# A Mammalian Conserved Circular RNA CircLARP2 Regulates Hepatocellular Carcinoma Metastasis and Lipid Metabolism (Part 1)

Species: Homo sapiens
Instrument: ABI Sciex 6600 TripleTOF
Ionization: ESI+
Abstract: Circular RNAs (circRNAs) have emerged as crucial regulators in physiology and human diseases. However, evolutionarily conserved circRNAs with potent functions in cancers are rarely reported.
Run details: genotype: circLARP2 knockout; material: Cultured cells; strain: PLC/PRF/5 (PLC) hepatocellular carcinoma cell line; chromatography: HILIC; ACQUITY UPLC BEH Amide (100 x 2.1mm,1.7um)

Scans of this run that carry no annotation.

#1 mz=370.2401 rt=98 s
m/e	Int.
89.0575	100
163.0479	40
45.0295	20
45.0380	20
98.0569	20
133.0795	20
162.0357	20
202.0521	20
219.0668	20
220.0516	20
222.0322	20
236.0647	20
266.2788	20
288.0813	20
324.3175	20
370.2453	20

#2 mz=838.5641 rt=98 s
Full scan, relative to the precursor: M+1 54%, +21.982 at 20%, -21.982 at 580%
m/e	Int.
184.0724	100
262.0468	75
779.5065	75
185.0766	50
779.4751	50
779.5535	50
184.0839	25
513.5440	25
779.5261	25

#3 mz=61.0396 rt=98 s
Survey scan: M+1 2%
m/e	Int.
44.0131	100
43.0286	3

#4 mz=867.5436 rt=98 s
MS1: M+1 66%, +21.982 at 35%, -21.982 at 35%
m/e	Int.
867.5538	100
782.5803	85
782.6157	34
256.2644	17
485.4999	17
723.4849	17
782.5175	17
809.5798	17

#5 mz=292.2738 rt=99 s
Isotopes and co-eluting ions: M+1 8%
m/e	Int.
242.2512	100
244.2456	100
292.2747	100
122.0793	67
56.0477	33
57.0675	33
74.0555	33
88.0682	33
89.0812	33
119.0889	33
242.2249	33
243.2408	33
243.2517	33
290.2578	33
290.2769	33

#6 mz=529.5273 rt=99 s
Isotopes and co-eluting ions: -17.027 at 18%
m/e	Int.
529.5339	100
136.0607	59
256.2689	22
122.0700	11
300.2708	6
408.2799	6

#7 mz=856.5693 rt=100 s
m/e	Int.
856.5796	100
797.5068	16
771.5111	12
797.4711	12
184.0666	8
184.0723	8
754.5293	8
86.1026	4
305.9911	4
673.4974	4
673.5266	4
752.5081	4
754.5563	4
755.5139	4
771.5814	4
782.5416	4
782.6005	4
798.4874	4
824.4416	4

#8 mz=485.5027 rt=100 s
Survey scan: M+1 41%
m/e	Int.
256.2646	100
485.5064	14
228.2265	5
284.2918	4
228.2456	2

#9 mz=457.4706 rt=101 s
m/e	Int.
256.2641	100
228.2346	96
457.4735	16
200.2002	8
284.2841	4
88.0786	2
212.2482	2
399.0166	2
399.0335	2
102.0881	1
259.1742	1
357.0288	1
397.2054	1
439.3910	1

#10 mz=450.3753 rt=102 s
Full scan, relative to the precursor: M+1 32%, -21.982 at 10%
m/e	Int.
450.3820	100
344.3123	34
300.2833	23
104.0513	11
256.2601	11
300.2638	11
344.0099	11
344.2967	11
388.3502	11

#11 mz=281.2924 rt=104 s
m/e	Int.
88.0248	100
123.0736	100
59.9904	67
116.0493	67
148.0296	67
150.0195	67
263.2628	67
72.0439	33
81.0481	33
87.0401	33
95.0797	33
107.0599	33
109.1008	33
122.0639	33
136.0543	33
148.0193	33
148.0877	33
149.0177	33
151.0263	33
265.0236	33

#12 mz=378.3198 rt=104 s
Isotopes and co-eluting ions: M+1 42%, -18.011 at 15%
m/e	Int.
378.3192	100
272.2624	78
316.2798	51
228.2223	25
272.2462	25
272.2740	25
280.2924	25
74.0580	13
116.0524	13
213.0786	13
238.1484	13
280.3135	13
342.1645	13

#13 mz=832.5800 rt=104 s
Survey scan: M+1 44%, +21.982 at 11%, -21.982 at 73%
m/e	Int.
832.5718	100
184.0723	64
773.5150	5
773.4837	3
124.9891	1
355.0516	1
649.5005	1
773.5306	1
789.4598	1
814.5621	1
829.9789	1
830.0396	1

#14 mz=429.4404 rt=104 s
m/e	Int.
200.2027	100
256.2737	100
228.2244	80
256.2511	80
228.2457	40
133.0908	20
147.0601	20
326.2765	20
326.2917	20
429.4369	20

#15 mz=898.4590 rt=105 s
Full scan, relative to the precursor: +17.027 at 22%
m/e	Int.
246.2417	100
321.9478	100
782.6202	100
813.5515	100
780.5655	50
782.5219	50
782.5612	50
796.5032	50
797.5068	50
813.5274	50
839.5236	50
840.5988	50
880.4034	50

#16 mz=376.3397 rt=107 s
m/e	Int.
284.2942	100
358.1270	42
245.0458	28
165.0853	14
243.0985	14
244.0921	14
245.0568	14
257.0908	14
257.1043	14
257.1133	14
302.1832	14
314.2886	14
358.1429	14

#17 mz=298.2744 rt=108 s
m/e	Int.
136.0625	100
61.0102	7
75.0273	4
97.0270	3
119.0353	2

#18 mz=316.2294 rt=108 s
m/e	Int.
136.0657	100
212.2425	40
256.1003	40
298.3189	40
55.0538	20
58.0633	20
95.0810	20
116.0720	20
152.1109	20
212.2302	20
268.2428	20
270.2119	20
280.2617	20
298.2509	20

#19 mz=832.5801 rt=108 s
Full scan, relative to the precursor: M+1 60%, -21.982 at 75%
m/e	Int.
832.5755	100
184.0684	39
773.4990	3
806.5683	3
806.6002	2
185.0784	1
649.4894	1
773.4599	1
829.9663	1
829.9906	1
98.9857	1
186.0929	1
355.0408	1
355.0753	1
429.0757	1
568.3384	1
649.5253	1
747.4512	1
773.4247	1
806.5084	1
814.4534	1
814.4896	1

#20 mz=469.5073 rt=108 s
m/e	Int.
469.5117	100
133.0859	66
230.2455	66
240.2629	66
240.2716	66
256.2623	66
258.2841	66
284.3083	66
45.0314	34
87.0492	34
89.0548	34
133.0923	34
228.2328	34
284.2799	34
451.1694	34

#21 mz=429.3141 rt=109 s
m/e	Int.
228.2306	100
200.1965	60
256.2577	60
200.2184	40
228.2497	40
326.2813	40
326.3143	40
341.0293	40
70.0599	21
98.9843	21
109.1007	21
112.0352	21
147.0634	21
207.0400	21
268.2795	21
321.2169	21
326.3295	21
341.0111	21
368.1631	21

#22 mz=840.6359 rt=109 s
m/e	Int.
840.6350	100
184.0703	19
755.5521	14
782.5962	14
699.5082	11
781.4998	11
184.0855	7
657.5431	7
755.5020	7
755.5290	7
755.5792	7
781.5784	7
782.5255	7
782.5608	7
723.4850	4
781.4448	4
781.4723	4
797.4866	4
822.5258	4
822.5580	4
837.9604	4

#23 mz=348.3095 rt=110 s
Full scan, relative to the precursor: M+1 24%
m/e	Int.
256.2599	100
348.3104	48
58.0644	9
70.0646	9
102.0924	9

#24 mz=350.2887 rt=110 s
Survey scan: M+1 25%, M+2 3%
m/e	Int.
244.2258	100
350.2907	82
288.2550	44
288.2741	33
200.1985	22
45.0332	11
84.0791	11
86.0986	11
89.0574	11
146.1157	11
151.0901	11
156.1758	11
218.0817	11
252.2849	11
332.2710	11

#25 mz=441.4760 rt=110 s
m/e	Int.
441.4795	100
256.2487	67
212.2383	33
230.2412	33
256.2667	33
256.2824	33

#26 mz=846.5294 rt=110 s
m/e	Int.
806.5321	100
184.0703	80
787.4823	60
806.6119	60
787.4468	40
788.6381	20
806.6359	20

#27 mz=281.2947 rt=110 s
m/e	Int.
123.0875	100
281.2975	100
88.0233	67
116.0583	67
254.0847	33
265.0256	33

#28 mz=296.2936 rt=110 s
m/e	Int.
136.0591	100
59.0493	50
93.0652	50
101.0515	50
149.0244	50
164.0936	50

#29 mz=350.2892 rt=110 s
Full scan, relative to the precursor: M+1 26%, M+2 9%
m/e	Int.
244.2236	100
288.2573	49
89.0573	11
146.1139	11
156.1635	11
200.1965	11
218.1003	11
70.0622	6
88.0761	6
102.0881	6
132.1052	6
151.1004	6
156.1810	6
173.0639	6
190.1382	6
218.0796	6
332.2811	6

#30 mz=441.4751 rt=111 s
m/e	Int.
256.2531	100
256.2778	60
441.4734	60
212.2382	40
230.2368	40
212.2239	20

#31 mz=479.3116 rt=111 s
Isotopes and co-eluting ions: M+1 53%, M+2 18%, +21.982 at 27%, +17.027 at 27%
m/e	Int.
89.0653	100
178.1062	50

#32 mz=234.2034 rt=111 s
m/e	Int.
114.1301	100
86.0999	29
105.0771	29
186.1887	29
72.0820	19
101.0557	19
105.0656	19
56.0530	10
58.0687	10
72.0736	10
74.0579	10
85.0677	10
111.0349	10
133.0712	10
147.0650	10
155.0626	10
161.0674	10
163.0800	10
163.0907	10
164.0666	10
173.0732	10
186.1714	10

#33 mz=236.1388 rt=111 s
m/e	Int.
115.1291	100
236.1421	100
59.0483	50
93.0693	50
105.0656	50
194.1214	50
208.1271	50
208.1433	50

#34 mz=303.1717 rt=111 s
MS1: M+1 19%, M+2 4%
m/e	Int.
116.0507	100
200.1567	100
142.1579	67
200.1408	67
200.1706	67
214.1052	67
242.0893	67
285.1072	67
69.0706	33
73.9987	33
76.0140	33
81.0606	33
83.0873	33
110.0966	33
116.0144	33
152.0675	33
242.1068	33
276.1107	33
285.2899	33

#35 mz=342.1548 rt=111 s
m/e	Int.
87.0439	100
162.0855	100
57.0686	50
127.0333	50
303.2905	50

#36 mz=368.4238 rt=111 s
m/e	Int.
160.0436	100
161.0442	85
218.0692	71
217.0598	60
202.0338	52
114.0356	51
70.0645	39
218.0568	35
90.0574	35
91.0523	28
203.0337	28
221.0425	28
98.0637	17
115.0387	17
172.0524	17
220.0471	17
336.0958	17
217.0867	16
71.0667	11
87.0255	11
92.0566	11
116.0658	11

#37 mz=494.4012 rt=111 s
m/e	Int.
494.4018	100
184.0664	40
340.3522	40
133.0777	20
160.0365	20
322.3486	20
344.3093	20

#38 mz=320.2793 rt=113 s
m/e	Int.
228.2265	100
170.0823	25

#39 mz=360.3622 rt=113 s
m/e	Int.
91.0523	100
91.0604	100
268.3003	100
58.0612	50
116.0538	50
243.0766	50
272.0861	50
296.2353	50
342.2814	50

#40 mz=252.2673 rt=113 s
m/e	Int.
101.0557	100
116.0583	67
136.0575	67
148.1149	67
101.0656	33
129.0511	33
196.0764	33

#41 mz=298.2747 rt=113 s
m/e	Int.
136.0608	100
61.0101	7
75.0249	5
97.0242	3
119.0367	2
145.0289	1
280.2592	1

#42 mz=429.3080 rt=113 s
m/e	Int.
73.0444	100
326.2812	100
326.2965	100
429.3142	100
130.0508	50
183.1487	50
228.2263	50
256.2621	50
326.3041	50
368.4192	50
412.2562	50

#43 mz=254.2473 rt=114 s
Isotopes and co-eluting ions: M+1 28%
m/e	Int.
56.0488	100
67.0524	100
69.0683	100
86.0569	100
254.2505	100

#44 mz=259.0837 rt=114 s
m/e	Int.
57.0707	100
44.0513	50
62.0573	50
188.0706	50
188.0899	50
214.0662	50
215.2418	50
216.0672	50
229.0678	50

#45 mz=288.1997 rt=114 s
m/e	Int.
116.0644	100

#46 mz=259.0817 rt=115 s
m/e	Int.
43.0581	100
71.0869	100
188.0841	100
214.0662	100
44.0476	50
62.0551	50
111.0393	50
111.0497	50
214.0518	50
241.2614	50

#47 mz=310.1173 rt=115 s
m/e	Int.
83.0860	100
265.1011	100
286.3162	100
69.0660	50
71.0869	50
107.0424	50
107.0540	50
114.0896	50
149.1308	50

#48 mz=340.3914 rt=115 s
m/e	Int.
209.1664	100
322.2603	100
83.0796	50
96.0715	50
110.0671	50
114.0881	50
136.0542	50
227.1661	50

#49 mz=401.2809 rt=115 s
m/e	Int.
85.0275	100
298.2580	47
86.0282	32
89.0627	32
298.2750	32
401.2855	32
70.0669	16
87.0465	16
144.0878	16
240.2628	16
281.2268	16
342.2499	16
342.2708	16

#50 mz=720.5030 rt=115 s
m/e	Int.
184.0741	100
185.0821	12
579.5247	12
186.0717	6
385.2820	3
577.4968	3
578.4934	3
578.5272	3

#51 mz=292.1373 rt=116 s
m/e	Int.
130.0909	100
160.1041	100
106.0662	67
112.0739	67
160.1165	67
158.0994	33
186.1044	33
232.1235	33
256.1025	33

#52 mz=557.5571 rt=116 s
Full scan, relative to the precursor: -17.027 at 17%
m/e	Int.
256.2577	100
312.3285	80
89.0574	40
284.2798	40
284.3083	40
416.2805	40
178.1101	20
312.3484	20
371.2325	20
557.5626	20

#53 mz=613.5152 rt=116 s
m/e	Int.
327.2847	100
357.0506	100
358.0577	100
358.0843	100
613.5128	100
223.0759	50
266.9830	50
356.0503	50
357.0639	50

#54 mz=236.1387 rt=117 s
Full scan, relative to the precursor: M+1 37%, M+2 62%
m/e	Int.
208.1414	100
57.0707	67
87.0426	67
58.0730	33
59.0472	33
72.0808	33
104.0268	33
208.1556	33
221.1053	33
221.1304	33

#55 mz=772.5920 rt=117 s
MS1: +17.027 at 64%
m/e	Int.
772.5924	100
184.0722	86
164.0055	2
185.0879	2
631.5618	2
729.4733	2
770.1804	2
86.0921	1
104.1086	1
124.9969	1
186.0757	1
629.5470	1
631.5089	1
631.5477	1
713.4285	1
770.1531	1

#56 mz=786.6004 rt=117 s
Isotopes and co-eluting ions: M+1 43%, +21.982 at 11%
m/e	Int.
786.5954	100
184.0741	48

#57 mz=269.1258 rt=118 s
m/e	Int.
69.0730	100
123.0718	100
123.0765	100
124.0841	100
45.0313	50
67.0500	50
81.0707	50
91.0509	50
116.0325	50
122.0606	50
133.1036	50
135.0774	50
136.0574	50
151.0917	50
152.0900	50
194.0783	50
223.0548	50

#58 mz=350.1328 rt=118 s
m/e	Int.
218.0941	100
244.2345	29
288.2620	29
84.0598	15
45.0323	7
89.0533	7
151.0917	7
173.0658	7
200.0771	7
244.2103	7
252.2624	7

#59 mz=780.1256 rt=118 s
m/e	Int.
184.0740	100
721.4639	33
721.4413	20
597.4823	12
86.1012	8
597.4617	8
597.5235	8
185.0724	4
222.0925	4
387.2842	4
389.3139	4
575.4891	4
638.5197	4
638.5765	4
639.5037	4
778.0737	4
778.1168	4

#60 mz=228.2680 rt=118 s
m/e	Int.
228.2645	100
95.0850	67
67.0558	33
69.0660	33
81.0657	33
83.0770	33
109.0992	33
122.0513	33
143.0573	33

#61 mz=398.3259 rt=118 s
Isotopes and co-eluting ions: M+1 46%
m/e	Int.
85.0275	100
256.2553	40
57.0664	20
60.0764	20
198.0628	20
237.2165	20
256.2643	20
286.3113	20

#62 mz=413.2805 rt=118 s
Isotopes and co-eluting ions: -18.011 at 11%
m/e	Int.
310.2655	100
413.2867	100
69.0648	50
81.0644	50
86.0973	50
100.0763	50
103.0345	50
170.0766	50
293.2242	50
310.2878	50

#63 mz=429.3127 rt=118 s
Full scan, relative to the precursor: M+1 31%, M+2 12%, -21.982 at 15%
m/e	Int.
326.2938	100
283.2428	67
326.3090	67
228.2156	33
412.2617	33
